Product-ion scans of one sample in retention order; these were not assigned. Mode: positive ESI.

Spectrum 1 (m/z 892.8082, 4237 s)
575.514 11
576.514 20
577.500 66
578.589 9
579.529 8
580.545 6
590.703 8
591.521 24
592.681 20
593.519 69
594.631 23
595.610 14
601.493 11
603.525 14
604.541 13
605.550 19
611.489 12
613.519 7
617.564 7
618.630 15
619.501 100
620.561 8
621.622 7
623.582 9
857.778 19
874.948 15
875.833 57
892.798 24

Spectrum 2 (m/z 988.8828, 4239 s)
339.195 17
581.736 11
633.219 13
641.516 13
665.682 22
672.574 12
708.754 12
724.301 10
765.016 12
772.676 13
827.541 9
832.525 11
855.731 10
858.658 12
864.370 12
871.839 10
872.733 21
893.879 11
911.872 24
914.036 9
928.862 19
930.662 11
947.056 10
952.973 18
956.808 14
961.548 13
970.807 100
971.911 35

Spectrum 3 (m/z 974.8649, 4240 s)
509.732 14
549.586 17
573.420 12
577.493 14
579.715 16
601.498 33
619.511 16
621.471 11
627.581 12
633.619 16
639.614 12
643.445 17
649.651 13
673.640 21
675.540 20
677.615 17
771.780 18
851.337 16
879.749 20
897.894 17
899.929 12
903.787 27
914.909 41
916.656 15
921.792 43
939.778 92
956.743 100
957.759 59

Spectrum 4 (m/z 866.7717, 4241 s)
467.342 4
551.541 36
565.557 6
575.516 16
579.497 3
593.533 100
594.522 3
621.621 3
848.772 6
849.791 16

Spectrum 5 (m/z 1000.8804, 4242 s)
465.270 38
467.329 23
496.597 22
507.428 32
547.420 26
561.344 24
594.194 23
597.697 30
601.511 23
621.549 28
627.581 23
649.549 48
655.695 29
667.570 29
718.721 43
742.621 22
888.866 25
899.815 30
914.069 36
923.945 51
925.764 42
941.117 40
942.094 50
942.809 27
947.602 22
964.754 36
982.886 100
983.701 68

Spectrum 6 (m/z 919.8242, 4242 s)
478.520 2
494.475 3
551.703 2
552.663 2
577.607 4
578.589 5
590.640 2
591.535 2
601.571 5
602.563 14
603.553 18
604.587 41
606.578 4
618.577 5
619.556 48
620.549 100
621.459 5
662.516 2
663.577 4
859.795 3
884.870 17
901.664 20
902.728 28

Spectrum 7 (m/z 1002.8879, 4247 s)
293.220 3
295.217 3
339.230 3
373.293 5
555.506 3
575.549 4
577.515 100
578.580 5
603.606 6
647.476 3
651.642 3
655.574 4
657.598 10
659.805 3
661.630 3
663.577 3
677.777 4
681.483 4
701.655 3
703.513 14
705.530 8
729.642 11
910.822 3
942.847 6
944.843 5
967.048 4
984.904 17
985.811 41

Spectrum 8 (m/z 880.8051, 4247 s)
551.528 2
565.572 2
577.543 12
578.562 38
579.539 78
580.540 100
581.538 60
582.560 3
583.551 3
593.577 5
599.529 10
603.563 3
604.582 13
605.565 39
606.584 62
607.558 53
608.601 6
609.643 2
625.625 8
845.792 2
862.736 8
863.776 35

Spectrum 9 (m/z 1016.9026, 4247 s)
406.353 5
454.093 6
533.373 6
575.512 6
588.667 8
593.618 6
599.688 5
603.665 5
616.349 16
619.610 6
621.502 7
748.688 7
755.539 5
761.649 7
800.711 5
802.945 5
860.801 6
874.831 7
895.711 5
898.080 6
939.884 8
941.764 18
956.873 48
958.802 13
964.079 5
972.707 5
998.883 100
999.952 16

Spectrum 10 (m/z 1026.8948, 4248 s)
319.328 16
339.341 24
467.515 23
493.538 43
495.479 39
509.703 26
551.873 21
577.579 27
579.655 31
601.539 32
602.646 22
633.429 19
635.598 19
644.677 17
649.624 18
685.578 16
866.775 47
874.027 20
933.942 35
963.883 18
965.793 27
967.065 18
967.787 28
968.882 63
990.948 20
1008.695 100
1009.544 33
1010.186 75

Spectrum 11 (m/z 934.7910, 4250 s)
339.348 2
493.441 5
509.370 5
577.439 3
589.517 4
601.476 17
603.554 7
617.535 22
618.639 4
619.525 100
620.618 4
621.569 4
633.567 6
634.653 4
635.548 59
636.752 3
651.448 2
874.703 7
876.880 2
881.881 7
883.886 3
899.776 21
915.827 3
916.836 14
917.752 40

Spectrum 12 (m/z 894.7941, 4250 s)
184.098 12
495.448 4
575.617 9
576.585 4
577.679 22
578.607 35
579.536 53
580.696 4
589.483 7
591.439 4
592.635 8
593.557 36
594.500 35
595.610 32
602.706 10
603.653 16
607.520 17
608.615 4
612.603 4
619.590 12
620.555 43
621.609 100
834.886 4
858.757 4
859.783 34
876.711 35
877.837 47
894.802 26

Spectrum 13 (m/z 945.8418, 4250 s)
350.225 14
351.351 8
577.572 21
578.578 39
580.613 11
602.655 7
603.594 15
604.713 20
619.706 9
620.692 10
630.645 17
632.701 10
646.720 7
648.596 7
661.054 8
661.659 12
662.596 6
663.663 29
688.778 14
689.675 34
803.798 9
871.852 6
901.824 9
904.000 12
910.883 7
927.876 54
928.882 35
945.853 100

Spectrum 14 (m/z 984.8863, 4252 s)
339.297 5
362.365 16
364.394 23
575.623 6
577.530 6
603.506 96
604.635 6
605.608 17
617.556 6
621.530 7
633.609 7
641.605 5
643.610 28
700.615 23
701.905 6
702.643 100
704.540 9
720.720 9
728.660 9
906.625 6
910.897 6
924.932 15
926.021 14
926.962 9
942.820 18
966.778 42
967.796 11
984.883 90

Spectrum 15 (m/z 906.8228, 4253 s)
577.657 5
591.618 8
593.639 5
601.626 3
602.521 4
603.570 20
604.586 45
605.575 83
606.557 100
607.560 75
608.663 15
609.619 7
619.527 4
623.530 2
625.549 12
627.663 2
632.596 3
633.552 11
635.630 3
871.773 8
888.792 15
889.802 53

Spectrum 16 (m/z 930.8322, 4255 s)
601.510 14
602.552 45
603.538 46
604.569 14
605.577 13
628.577 2
629.574 19
630.578 60
631.566 81
632.580 30
633.590 34
895.867 12
912.804 10
913.809 100
914.672 2

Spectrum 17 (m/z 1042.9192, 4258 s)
355.201 13
539.158 15
576.700 21
577.601 19
601.678 33
603.671 34
626.695 14
635.489 20
674.500 17
769.611 17
791.762 13
798.003 15
824.681 14
838.772 14
840.660 20
896.834 15
912.754 17
932.941 15
966.965 22
982.768 25
984.855 23
987.470 34
1001.030 18
1006.902 13
1011.089 14
1024.885 100
1025.878 26
1026.914 14

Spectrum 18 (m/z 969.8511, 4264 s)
295.174 9
509.486 9
604.652 11
606.678 9
618.707 10
620.597 10
621.702 20
622.622 12
624.773 8
649.519 9
653.591 9
654.569 7
670.620 7
671.574 14
672.725 16
685.712 16
689.465 6
696.463 5
708.951 6
875.687 6
894.165 7
900.646 6
909.863 9
923.906 5
934.944 12
952.043 52
952.854 86
969.844 100

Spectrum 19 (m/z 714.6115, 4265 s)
184.181 5
369.330 100
370.151 5
551.635 4
552.496 3
573.545 4
575.648 2
604.829 2
634.458 3
638.489 4
658.064 3
670.600 2
696.617 19
697.641 26
698.337 2

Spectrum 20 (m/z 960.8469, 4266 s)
600.358 7
603.559 7
605.655 10
615.593 10
617.626 10
619.571 11
621.588 10
629.651 7
631.537 8
633.561 13
641.672 10
643.563 8
645.668 24
647.509 12
659.129 17
659.739 7
661.544 12
676.648 10
677.587 11
678.634 19
679.687 13
680.662 22
704.636 15
907.721 7
925.042 7
925.856 28
942.724 29
943.775 100

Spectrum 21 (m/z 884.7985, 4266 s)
95.085 7
150.861 6
160.114 5
184.072 100
193.218 7
207.139 6
264.267 75
355.774 6
362.199 7
407.476 6
487.400 7
577.467 7
600.610 9
608.537 6
638.861 6
858.098 6

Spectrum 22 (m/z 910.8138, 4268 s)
561.523 8
563.520 28
564.442 3
565.546 3
587.497 3
589.569 2
611.552 11
613.541 4
625.490 4
626.550 3
627.566 4
628.581 2
637.558 7
651.504 6
653.568 5
875.824 2
893.738 100
894.556 3

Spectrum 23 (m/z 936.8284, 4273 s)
369.313 6
561.543 4
587.573 5
589.593 33
590.647 2
591.557 3
607.590 2
621.602 2
637.562 16
639.618 5
651.559 9
652.687 3
653.618 4
677.634 3
679.598 3
919.052 6
919.824 100
920.636 2

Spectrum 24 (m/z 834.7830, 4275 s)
184.077 34
489.547 4
520.504 6
523.417 4
535.464 71
537.522 49
547.460 4
549.520 17
550.692 5
551.490 9
552.590 7
560.644 4
561.574 100
563.502 60
575.629 38
576.633 20
577.569 19
578.484 22
580.412 4
589.544 13
606.596 5
710.778 7
760.564 5
774.705 6
775.560 10
776.703 5
816.594 28
817.777 78

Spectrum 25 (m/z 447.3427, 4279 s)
85.080 21
99.105 15
141.059 67
149.009 4
289.060 100
307.211 34
429.409 3
431.192 5

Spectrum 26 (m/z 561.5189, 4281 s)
121.072 10
133.118 12
135.135 28
141.171 17
147.071 9
149.147 22
161.127 10
163.163 12
175.202 13
191.204 12
205.174 9
207.161 10
223.162 10
225.228 35
235.169 9
237.268 14
245.195 30
249.297 11
261.241 12
281.304 100
295.330 13
305.228 56
307.273 54
308.138 9
319.275 71
321.268 45
543.514 57
544.432 20

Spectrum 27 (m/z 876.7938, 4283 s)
575.506 16
576.553 3
577.528 100
578.504 3
579.523 10
603.552 62
605.565 6
859.776 14

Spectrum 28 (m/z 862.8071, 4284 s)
549.610 2
552.494 4
561.631 5
562.772 3
563.613 25
564.689 8
565.539 12
575.517 12
577.531 59
578.592 78
579.526 47
580.561 100
588.607 5
589.618 27
591.728 6
603.617 7
605.571 45
606.567 85
607.585 3
827.738 6
844.727 14
845.776 33
862.809 8

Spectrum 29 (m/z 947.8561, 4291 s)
339.292 10
580.655 15
591.521 12
601.491 22
602.626 27
603.593 17
604.514 35
606.553 20
618.589 9
619.562 33
620.506 56
621.482 10
630.555 14
631.625 13
632.579 29
634.818 13
645.660 10
646.555 16
647.554 27
648.581 89
649.526 14
662.579 10
663.631 19
691.732 14
906.069 11
912.773 22
929.951 100
930.805 81

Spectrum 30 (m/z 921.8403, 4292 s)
494.408 3
575.540 3
576.533 2
577.566 2
578.624 4
594.555 3
601.583 7
602.505 18
603.515 4
604.603 8
605.545 29
606.538 48
607.619 2
619.527 47
620.532 100
621.528 26
622.543 51
623.625 2
647.628 5
648.593 7
868.791 4
886.784 26
903.889 8
904.786 41
905.565 2

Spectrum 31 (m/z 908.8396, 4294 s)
578.611 3
579.616 5
580.581 3
593.540 7
603.587 5
604.588 17
605.566 47
606.577 83
607.554 100
608.548 95
609.567 59
610.575 5
611.570 3
617.635 2
621.531 3
625.443 14
627.544 16
633.587 2
634.677 6
635.574 11
873.838 3
890.928 5
891.833 27

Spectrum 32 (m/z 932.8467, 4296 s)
575.547 2
576.546 4
577.559 4
578.571 2
601.579 4
602.545 12
603.578 34
604.576 55
605.562 58
606.579 10
607.653 11
629.572 8
630.666 31
631.601 59
632.605 74
633.611 100
634.594 26
635.622 27
658.683 8
659.596 11
897.903 9
914.865 5
915.843 87
916.620 2

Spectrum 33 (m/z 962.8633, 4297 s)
366.264 11
603.674 26
605.551 25
617.764 31
619.667 16
621.553 10
624.468 17
631.789 20
636.472 11
647.623 55
652.597 17
654.350 10
663.712 17
677.012 12
678.618 22
679.594 17
680.538 15
681.717 10
682.738 20
705.783 16
706.606 11
902.892 18
904.796 9
926.164 9
927.789 61
944.861 93
945.875 100
954.138 10

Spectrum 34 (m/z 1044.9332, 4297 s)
575.698 11
577.607 20
601.631 11
603.591 21
604.856 7
605.598 29
617.602 14
619.734 12
647.520 7
699.644 38
700.339 8
723.411 9
745.650 25
747.754 13
752.627 8
760.617 7
771.802 19
816.927 10
827.350 7
842.693 7
907.682 9
957.812 10
984.939 11
998.826 13
1009.995 8
1026.933 55
1027.934 100
1029.330 10

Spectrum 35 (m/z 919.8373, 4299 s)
591.532 7
592.605 7
603.535 31
604.549 54
605.481 7
606.551 9
617.599 6
618.552 17
619.574 46
620.555 100
621.578 5
622.608 3
631.595 4
632.529 7
635.681 2
646.623 4
884.863 3
901.931 6
902.797 18

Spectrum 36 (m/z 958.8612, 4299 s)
575.554 4
576.564 3
577.607 3
601.540 6
602.556 19
603.523 18
604.564 6
605.564 5
629.629 4
630.579 11
631.581 11
632.684 3
633.564 4
656.599 5
657.588 12
658.624 26
659.597 37
660.685 20
661.717 23
684.675 7
685.699 10
686.643 3
687.639 4
923.806 11
940.904 4
941.838 100
942.695 2

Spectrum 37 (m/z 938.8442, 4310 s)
563.572 11
589.585 12
591.612 21
592.634 2
593.675 3
611.614 3
637.571 5
639.581 12
641.664 4
651.634 2
653.617 4
655.672 3
679.564 4
681.665 3
903.899 3
920.650 2
921.857 100
922.513 4

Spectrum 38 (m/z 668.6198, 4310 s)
210.152 3
291.135 2
341.398 2
369.293 38
370.398 100
371.346 68
372.449 3
610.261 2
650.600 19
651.549 9

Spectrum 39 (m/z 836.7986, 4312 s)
184.087 7
417.463 2
507.431 2
521.478 2
535.551 5
537.617 33
538.629 3
539.626 3
549.483 4
551.662 13
563.487 100
565.620 7
577.563 34
578.508 3
579.656 7
605.498 3
641.654 3
651.606 3
778.054 6
778.671 13
818.660 12
819.868 17
827.723 4

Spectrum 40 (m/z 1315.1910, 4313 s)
342.372 14
358.099 19
575.518 45
634.598 48
653.606 16
706.675 12
738.891 25
843.510 100
958.985 27
1056.051 34
1060.098 19
1073.442 10
1077.898 27
1201.228 39
1224.731 37
1227.339 29
1243.332 38
1297.168 41

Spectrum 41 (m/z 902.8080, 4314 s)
601.554 21
602.770 5
603.549 100
604.528 3
605.537 15
629.491 3
867.788 2
885.770 24

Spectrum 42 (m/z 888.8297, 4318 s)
561.403 3
563.595 5
566.667 5
567.561 5
575.567 4
587.668 5
588.633 2
589.603 100
590.331 5
591.571 18
601.544 15
603.571 19
604.547 5
605.590 5
606.567 4
615.571 15
617.546 3
629.529 2
630.583 2
631.662 2
853.963 3
870.789 7
871.825 73

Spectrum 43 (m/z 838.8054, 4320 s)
184.043 27
523.389 5
537.542 9
538.523 10
539.573 14
551.565 27
553.458 6
563.549 5
564.494 23
565.545 55
574.466 7
577.521 6
578.629 6
579.573 23
593.588 7
653.744 11
655.701 11
697.794 7
744.847 5
761.602 11
778.582 19
779.631 100
780.417 10
791.536 17
803.936 6
820.742 43
821.756 27
822.973 10

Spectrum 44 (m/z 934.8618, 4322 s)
550.506 2
551.565 2
577.562 8
578.533 21
579.622 20
603.580 4
604.589 16
605.593 38
606.568 75
607.574 75
608.553 2
631.609 19
632.614 71
633.625 100
634.604 84
635.573 90
636.518 4
659.690 7
660.627 25
661.607 36
662.750 2
899.795 2
916.784 5
917.818 47

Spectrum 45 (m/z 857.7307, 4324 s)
95.085 3
97.101 3
109.100 2
111.116 3
151.074 12
165.090 100
175.074 26
177.090 14
179.105 43
184.072 14
189.089 6
191.105 5
203.105 5
205.121 6
217.121 4
219.136 7
231.136 2
245.152 3
325.142 3
367.187 2
415.356 3
441.370 41
443.386 12
591.437 8
857.738 5

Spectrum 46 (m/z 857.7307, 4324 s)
179.118 3
189.048 3
245.106 2
415.349 4
417.323 3
429.386 4
441.358 100
442.022 5
443.383 20
560.616 2
577.550 3
579.512 3
591.454 75
593.456 12
601.545 11
839.751 5
840.864 4

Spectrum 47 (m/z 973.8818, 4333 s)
341.409 7
574.639 5
600.813 8
601.582 17
602.604 14
603.646 5
604.668 14
605.689 5
618.637 6
623.625 6
628.141 7
629.549 6
645.614 9
650.433 7
654.453 4
657.686 5
658.729 5
671.848 5
673.706 16
674.632 42
675.689 23
676.735 24
686.683 5
783.681 6
843.755 6
938.008 8
956.000 33
956.920 100

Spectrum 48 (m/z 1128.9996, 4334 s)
341.077 2
355.073 3
429.123 2
547.557 3
549.560 7
551.448 5
573.522 16
575.499 62
576.309 2
577.515 29
599.646 5
601.548 28
603.626 11
827.792 8
829.756 44
831.803 26
837.928 3
855.757 100
856.634 2
857.835 18
883.812 4
1112.085 8

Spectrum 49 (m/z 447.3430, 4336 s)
85.097 17
99.084 19
141.047 66
148.955 7
289.036 100
307.145 31
429.224 3
431.121 4

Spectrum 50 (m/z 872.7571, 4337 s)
184.000 4
551.505 4
573.508 30
575.515 60
577.495 13
599.513 46
601.511 24
837.722 8
855.683 100
856.458 3

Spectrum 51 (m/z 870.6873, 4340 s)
184.044 100
549.566 3
551.490 2
571.551 3
573.510 19
575.585 11
597.562 11
599.539 11
608.502 4
835.836 4
853.169 8
853.813 41

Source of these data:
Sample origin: Mus musculus
Strain: C57BL/6J
Method: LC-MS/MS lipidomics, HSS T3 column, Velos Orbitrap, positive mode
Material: lung
Project: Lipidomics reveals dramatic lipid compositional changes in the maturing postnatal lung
